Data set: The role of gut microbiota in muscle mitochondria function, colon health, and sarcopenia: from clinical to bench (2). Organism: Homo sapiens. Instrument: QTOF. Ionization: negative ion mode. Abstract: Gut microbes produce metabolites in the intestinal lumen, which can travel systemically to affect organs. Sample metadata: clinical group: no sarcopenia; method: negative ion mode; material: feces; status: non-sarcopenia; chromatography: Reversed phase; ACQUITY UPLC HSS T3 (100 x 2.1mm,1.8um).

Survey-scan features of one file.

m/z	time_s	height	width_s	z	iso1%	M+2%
465.006	46	5.7e2	2	-	-	-
289.032	46	5.5e2	3	-	-	-
184.002	46	4.6e2	5	-	-	-
174.993	46	4.5e2	2	-	-	-
278.052	46	4.1e2	2	-	-	-
592.935	47	1.2e3	2	-	-	-
576.960	47	1.2e3	2	-	-	-
652.945	47	1.1e3	2	-	-	-
560.984	47	8.6e2	2	-	-	-
734.946	47	7.9e2	2	-	-	-
718.971	47	7.9e2	2	-	-	-
674.936	47	6.0e2	2	-	-	-
236.992	47	4.8e2	3	-	-	-
658.961	47	4.6e2	2	-	-	-
499.105	47	4.1e2	2	-	-	-
336.968	47	1.1e3	3	-	-	-
434.947	47	9.7e2	2	-	-	-
238.993	47	9.4e2	2	-	-	-
223.019	47	7.4e2	2	-	-	-
243.076	47	6.0e2	2	-	-	-
244.068	47	6.0e2	2	-	-	-
402.999	47	4.7e2	2	-	-	-
170.044	47	4.7e2	2	-	-	-
243.097	47	4.3e2	3	-	-	-
187.009	48	7.0e2	7	-	-	-
345.250	48	4.7e2	2	-	-	-
416.073	48	4.1e2	2	-	-	-
244.166	48	9.5e2	3	-	-	-
223.138	48	7.4e2	3	-	-	-
149.102	48	6.2e2	2	-	-	-
287.127	48	4.3e2	2	-	-	-
245.065	48	3.4e2	2	-	-	-
225.099	49	1.2e3	8	-	-	-
142.051	49	1.1e3	3	-	-	-
317.146	49	1.1e3	4	-	-	-
280.104	49	8.5e2	3	-	-	-
154.062	49	8.2e2	4	-	-	-
118.051	49	7.8e2	2	-	-	-
261.109	49	7.6e2	2	-	-	-
151.061	49	7.5e2	3	-	-	-
227.113	49	7.4e2	3	-	-	-
146.083	49	6.6e2	3	-	-	-
442.156	49	6.3e2	4	-	-	-
84.046	49	5.8e2	4	-	-	-
981.016	49	5.1e2	16	-	-	-
334.075	49	1.2e3	2	-	-	-
382.134	49	1.0e3	3	-	-	-
174.113	49	9.9e2	2	-	-	-
173.093	49	9.9e2	2	-	-	-
318.129	49	8.7e2	3	-	-	-
336.092	49	8.4e2	2	-	-	-
83.014	49	7.7e2	5	-	-	-
304.105	49	7.6e2	3	-	-	-
131.083	49	7.1e2	8	-	-	-
174.087	49	6.8e2	3	-	-	-
253.092	49	6.5e2	3	-	-	-
114.031	49	6.2e2	3	-	-	-
215.104	49	5.8e2	2	-	-	-
203.103	49	5.5e2	3	-	-	-
299.135	49	5.4e2	4	-	-	-
185.047	49	5.4e2	3	-	-	-
296.102	49	5.3e2	3	-	-	-
95.015	49	5.3e2	6	-	-	-
144.066	49	5.0e2	4	-	-	-
117.056	49	4.6e2	4	-	-	-
182.047	49	4.5e2	3	-	-	-
158.082	49	4.1e2	3	-	-	-
169.061	49	3.6e2	3	-	-	-
132.030	50	1.2e3	3	-	-	-
251.077	50	1.1e3	3	-	-	-
200.056	50	9.4e2	4	-	-	-
143.036	50	8.2e2	6	-	-	-
94.030	50	7.0e2	4	-	-	-
258.057	50	7.0e2	3	-	-	-
73.030	50	6.9e2	4	-	-	-
281.087	50	6.6e2	4	-	-	-
473.150	50	6.4e2	3	-	-	-
156.067	50	6.3e2	3	-	-	-
288.118	50	6.1e2	2	-	-	-
111.046	50	6.0e2	3	-	-	-
127.040	50	5.8e2	3	-	-	-
401.129	50	5.7e2	5	-	-	-
394.136	50	5.6e2	2	-	-	-
262.093	50	5.5e2	4	-	-	-
195.052	50	5.5e2	2	-	-	-
370.135	50	5.5e2	2	-	-	-
503.161	50	5.3e2	5	-	-	-
371.119	50	5.3e2	4	-	-	-
332.146	50	5.2e2	2	-	-	-
111.009	50	5.0e2	4	-	-	-
363.139	50	5.0e2	3	-	-	-
110.959	50	4.7e2	2	-	-	-
216.089	50	4.6e2	3	-	-	-
322.115	50	4.0e2	3	-	-	-
245.115	50	3.9e2	3	-	-	-
231.098	50	3.5e2	2	-	-	-
209.066	50	3.0e2	3	-	-	-
214.082	50	1.3e3	3	-	-	-
193.035	50	1.2e3	3	-	-	-
249.061	50	1.2e3	3	-	-	-
131.035	50	1.1e3	4	-	-	-
158.046	50	1.1e3	3	-	-	-
177.040	50	1.0e3	3	-	-	-
377.085	50	1.0e3	4	-	-	-
383.118	50	8.9e2	4	-	-	-
115.003	50	8.6e2	3	-	-	-
262.056	50	7.9e2	3	-	-	-
515.160	50	7.8e2	2	-	-	-
485.149	50	7.6e2	2	-	-	-
311.097	50	7.6e2	4	-	-	-
176.057	50	7.4e2	3	-	-	-
516.189	50	7.3e2	2	-	-	-
237.061	50	6.9e2	3	-	-	-
546.202	50	6.4e2	2	-	-	-
414.160	50	6.4e2	2	-	-	-
219.051	50	6.4e2	3	-	-	-
115.040	50	6.4e2	3	-	-	-
308.099	50	6.2e2	3	-	-	-
418.113	50	6.0e2	4	-	-	-
314.136	50	6.0e2	2	-	-	-
621.222	50	5.9e2	2	-	-	-
547.186	50	5.8e2	2	-	-	-
99.009	50	5.7e2	3	-	-	-
533.171	50	5.7e2	3	-	-	-
335.062	50	5.7e2	2	-	-	-
457.156	50	5.6e2	2	-	-	-
299.099	50	5.3e2	2	-	-	-
355.124	50	5.3e2	2	-	-	-
235.081	50	5.2e2	3	-	-	-
229.118	50	5.2e2	2	-	-	-
415.143	50	5.1e2	2	-	-	-
114.020	50	4.9e2	2	-	-	-
317.057	50	4.8e2	3	-	-	-
430.154	50	4.7e2	2	-	-	-
265.092	50	4.5e2	3	-	-	-
367.125	50	4.4e2	2	-	-	-
574.197	50	4.4e2	2	-	-	-
379.084	50	4.3e2	3	-	-	-
258.108	50	4.3e2	2	-	-	-
526.178	50	4.2e2	2	-	-	-
302.136	50	4.1e2	2	-	-	-
443.143	50	4.0e2	2	-	-	-
105.020	50	3.9e2	2	-	-	-
335.098	50	3.9e2	2	-	-	-
166.018	50	3.8e2	3	-	-	-
267.072	50	3.0e2	2	-	-	-
380.120	50	2.8e2	2	-	-	-
80.966	51	1.2e3	3	-	-	-
279.108	51	1.2e3	3	-	-	-
242.076	51	1.2e3	3	-	-	-
292.103	51	1.2e3	2	-	-	-
159.030	51	1.1e3	3	-	-	-
305.087	51	1.1e3	3	-	-	-
128.072	51	1.1e3	3	-	-	-
359.075	51	1.1e3	3	-	-	-
597.178	51	1.0e3	2	-	-	-
549.201	51	8.9e2	2	-	-	-
207.051	51	8.7e2	3	-	-	-
272.080	51	8.4e2	2	-	-	-
263.077	51	8.3e2	3	-	-	-
189.040	51	8.2e2	3	-	-	-
103.040	51	8.2e2	3	-	-	-
497.123	51	7.8e2	2	-	-	-
97.030	51	7.3e2	4	-	-	-
563.216	51	7.3e2	2	-	-	-
139.007	51	7.1e2	2	-	-	-
353.108	51	6.8e2	3	-	-	-
356.120	51	6.7e2	3	-	-	-
293.087	51	6.6e2	4	-	-	-
419.128	51	6.6e2	2	-	-	-
779.244	51	6.4e2	2	-	-	-
301.100	51	6.3e2	2	-	-	-
117.020	51	6.2e2	2	-	-	-
314.096	51	6.1e2	2	-	-	-
321.081	51	6.1e2	2	-	-	-
204.051	51	5.7e2	2	-	-	-
217.033	51	5.6e2	2	-	-	-
205.071	51	5.5e2	2	-	-	-
277.092	51	5.4e2	3	-	-	-
309.083	51	5.2e2	2	-	-	-
365.110	51	5.1e2	3	-	-	-
456.171	51	5.1e2	2	-	-	-
307.102	51	4.9e2	3	-	-	-
799.305	51	4.8e2	2	-	-	-
187.070	51	4.7e2	2	-	-	-
245.067	51	4.5e2	2	-	-	-
57.035	51	4.5e2	3	-	-	-
361.071	51	4.4e2	3	-	-	-
495.181	51	4.4e2	2	-	-	-
475.164	51	4.3e2	2	-	-	-
243.018	51	4.3e2	2	-	-	-
306.083	51	4.2e2	3	-	-	-
303.119	51	4.2e2	2	-	-	-
186.077	51	4.1e2	4	-	-	-
300.083	51	3.9e2	2	-	-	-
331.079	51	3.9e2	4	-	-	-
196.028	51	3.7e2	3	-	-	-
98.025	51	3.6e2	4	-	-	-
455.140	51	3.6e2	2	-	-	-
384.934	51	2.4e2	6	-	-	-
300.039	51	1.3e3	3	-	-	-
533.206	51	1.2e3	2	-	-	-
206.996	51	1.1e3	2	-	-	-
243.062	51	9.8e2	3	-	-	-
241.072	51	9.7e2	2	-	-	-
386.093	51	9.5e2	3	-	-	-
125.025	51	6.8e2	3	-	-	-
215.033	51	6.7e2	4	-	-	-
287.078	51	6.6e2	3	-	-	-
87.045	51	6.1e2	3	-	-	-
228.098	51	5.8e2	3	-	-	-
366.113	51	5.7e2	2	-	-	-
186.040	51	4.7e2	4	-	-	-
303.070	51	4.1e2	2	-	-	-
781.295	51	3.8e2	2	-	-	-
341.064	51	3.8e2	3	-	-	-
955.967	51	3.1e2	7	-	-	-
232.083	51	2.7e2	2	-	-	-
111.020	52	1.0e3	4	-	-	-
199.062	52	8.5e2	2	-	-	-
206.012	52	5.9e2	2	-	-	-
404.104	52	5.1e2	5	-	-	-
445.132	52	4.3e2	3	-	-	-
180.067	52	5.0e2	6	-	-	-
400.096	53	5.1e2	2	-	-	-
285.108	53	4.6e2	3	-	-	-
357.053	53	4.3e2	2	-	-	-
334.970	53	8.4e2	3	-	-	-
485.048	53	7.7e2	2	-	-	-
179.955	53	6.7e2	4	-	-	-
299.004	53	5.6e2	3	-	-	-
283.026	53	4.3e2	3	-	-	-
171.015	53	4.1e2	2	-	-	-
263.994	53	2.5e2	3	-	-	-
192.958	54	1.3e3	4	-	-	-
301.026	54	1.1e3	2	-	-	-
517.002	54	9.6e2	2	-	-	-
397.008	54	9.4e2	2	-	-	-
318.992	54	8.2e2	2	-	-	-
304.000	54	6.2e2	3	-	-	-
377.966	54	5.9e2	2	-	-	-
398.011	54	5.6e2	2	-	-	-
364.963	54	5.6e2	3	-	-	-
194.955	54	4.9e2	3	-	-	-
206.975	54	1.1e3	5	-	-	-
178.978	54	7.5e2	3	-	-	-
130.944	54	6.2e2	13	-	-	-
222.952	54	5.4e2	5	-	-	-
247.014	54	5.4e2	3	-	-	-
331.968	54	4.4e2	3	-	-	-
267.943	54	3.8e2	7	-	-	-
232.975	54	3.1e2	3	-	-	-
147.947	54	2.5e2	3	-	-	-
291.988	55	9.0e2	11	-	-	-
169.017	55	7.1e2	4	-	-	-
151.026	55	5.2e2	8	-	-	-
221.025	55	4.5e2	5	-	-	-
179.015	55	3.1e2	4	-	-	-
178.951	56	1.2e3	6	-	-	-
184.063	56	9.7e2	11	-	-	-
119.947	56	4.6e2	5	-	-	-
295.103	56	3.3e2	5	-	-	-
260.078	56	2.9e2	3	-	-	-
122.025	56	7.2e2	6	-	-	-
165.913	56	6.3e2	6	-	-	-
112.052	56	6.3e2	5	-	-	-
78.035	56	4.8e2	3	-	-	-
225.930	56	4.0e2	3	-	-	-
121.923	56	3.8e2	3	-	-	-
243.897	56	3.5e2	3	-	-	-
258.083	57	3.9e2	5	-	-	-
82.954	57	3.4e2	5	-	-	-
209.949	57	5.3e2	4	-	-	-
227.115	57	5.1e2	3	-	-	-
274.061	57	4.6e2	2	-	-	-
386.093	57	2.6e2	4	-	-	-
127.871	58	5.6e2	3	-	-	-
134.054	58	5.2e2	11	-	-	-
111.009	58	3.8e2	8	-	-	-
130.088	59	4.9e2	5	-	-	-
271.082	59	4.1e2	5	-	-	-
199.062	59	4.0e2	6	-	-	-
103.040	60	4.2e2	6	-	-	-
247.040	60	3.1e2	2	-	-	-
103.977	60	4.1e2	9	-	-	-
244.044	61	5.5e2	3	-	-	-
83.050	61	3.8e2	2	-	-	-
319.049	61	3.6e2	8	-	-	-
174.077	61	3.3e2	6	-	-	-
186.041	61	3.2e2	6	-	-	-
157.051	61	3.0e2	2	-	-	-
241.070	61	7.6e2	4	-	-	-
113.061	61	6.8e2	3	-	-	-
332.019	61	4.8e2	2	-	-	-
317.055	61	3.6e2	3	-	-	-
279.016	61	3.4e2	2	-	-	-
232.976	62	3.1e2	4	-	-	-
217.025	63	4.2e2	3	-	-	-
102.057	63	3.0e2	5	-	-	-
285.928	63	3.9e2	4	-	-	-
140.083	63	3.3e2	8	-	-	-
283.930	64	5.3e2	6	-	-	-
319.907	64	4.2e2	4	-	-	-
191.018	64	3.7e2	10	-	-	-
168.888	64	3.1e2	3	-	-	-
222.952	65	2.6e2	3	-	-	-
127.871	65	1.1e3	4	-	-	-
177.845	65	5.7e2	2	-	-	-
259.816	65	5.5e2	2	-	-	-
321.905	65	4.0e2	3	-	-	-
242.078	65	3.8e2	2	-	-	-
209.948	66	7.3e2	3	-	-	-
179.841	66	6.6e2	2	-	-	-
122.894	66	4.8e2	4	-	-	-
223.845	66	4.1e2	2	-	-	-
176.837	66	1.0e3	1	-	-	-
178.834	66	7.5e2	2	-	-	-
597.178	67	8.1e2	2	-	-	-
97.960	67	5.4e2	39	-	-	-
111.009	67	3.7e2	3	-	-	-
101.025	67	1.2e3	6	-	-	-
92.026	67	1.1e3	3	-	-	-
279.108	67	1.1e3	3	-	-	-
252.073	67	1.0e3	2	-	-	-
624.197	67	9.3e2	2	-	-	-
659.170	67	9.3e2	2	-	-	-
386.093	67	9.2e2	2	-	-	-
256.093	67	9.1e2	3	-	-	-
82.954	67	8.8e2	2	-	-	-
358.098	67	6.1e2	2	-	-	-
313.140	67	6.0e2	2	-	-	-
305.087	67	5.7e2	33	-	-	-
314.136	67	5.6e2	2	-	-	-
115.004	67	5.4e2	3	-	-	-
301.103	67	5.1e2	2	-	-	-
215.056	67	4.9e2	5	-	-	-
489.145	67	4.8e2	2	-	-	-
133.015	67	4.8e2	8	-	-	-
113.036	67	4.6e2	2	-	-	-
263.077	67	3.9e2	4	-	-	-
983.989	67	3.8e2	4	-	-	-
94.031	67	3.3e2	3	-	-	-
102.056	67	3.1e2	4	-	-	-
272.081	67	2.9e2	4	-	-	-
134.048	68	9.3e2	2	-	-	-
113.025	68	8.9e2	4	-	-	-
187.071	68	6.1e2	2	-	-	-
350.118	68	5.9e2	2	-	-	-
183.016	68	5.7e2	2	-	-	-
561.202	68	5.5e2	2	-	-	-
199.063	68	5.3e2	4	-	-	-
336.103	68	5.2e2	2	-	-	-
269.067	68	5.1e2	2	-	-	-
314.098	68	5.1e2	2	-	-	-
189.041	68	5.0e2	2	-	-	-
108.021	68	4.7e2	2	-	-	-
184.063	68	4.7e2	3	-	-	-
542.056	68	4.5e2	3	-	-	-
277.092	68	4.3e2	2	-	-	-
203.055	68	4.2e2	6	-	-	-
259.083	68	3.6e2	2	-	-	-
130.051	68	8.5e2	5	-	-	-
154.052	68	4.8e2	2	-	-	-
192.060	68	4.1e2	8	-	-	-
270.071	68	3.8e2	2	-	-	-
115.040	68	3.3e2	4	-	-	-
238.073	68	3.0e2	3	-	-	-
200.056	69	8.0e2	6	-	-	-
281.036	69	5.0e2	2	-	-	-
319.049	69	4.1e2	3	-	-	-
169.018	69	5.0e2	3	-	-	-
524.014	69	3.6e2	4	-	-	-
385.135	69	3.4e2	3	-	-	-
779.244	69	3.4e2	2	-	-	-
222.991	69	3.2e2	3	-	-	-
206.997	70	8.9e2	4	-	-	-
80.965	70	3.7e2	6	-	-	-
317.055	70	3.7e2	5	-	-	-
142.051	70	3.7e2	5	-	-	-
414.161	70	6.3e2	3	-	-	-
332.019	70	6.0e2	4	-	-	-
521.200	70	4.7e2	4	-	-	-
568.204	70	3.9e2	3	-	-	-
240.999	70	3.8e2	3	-	-	-
290.008	70	3.4e2	3	-	-	-
174.077	71	7.1e2	3	-	-	-
116.018	71	5.3e2	12	-	-	-
334.029	71	5.3e2	4	-	-	-
85.066	71	4.0e2	3	-	-	-
294.085	71	3.1e2	4	-	-	-
559.222	71	1.2e3	5	-	-	-
83.051	71	1.1e3	3	-	-	-
372.050	71	1.0e3	3	-	-	-
165.042	71	8.9e2	3	-	-	-
247.039	71	8.1e2	4	-	-	-
244.044	71	7.2e2	4	-	-	-
124.041	71	6.8e2	4	-	-	-
245.013	71	5.5e2	4	-	-	-
478.167	71	4.7e2	2	-	-	-
260.022	71	4.2e2	8	-	-	-
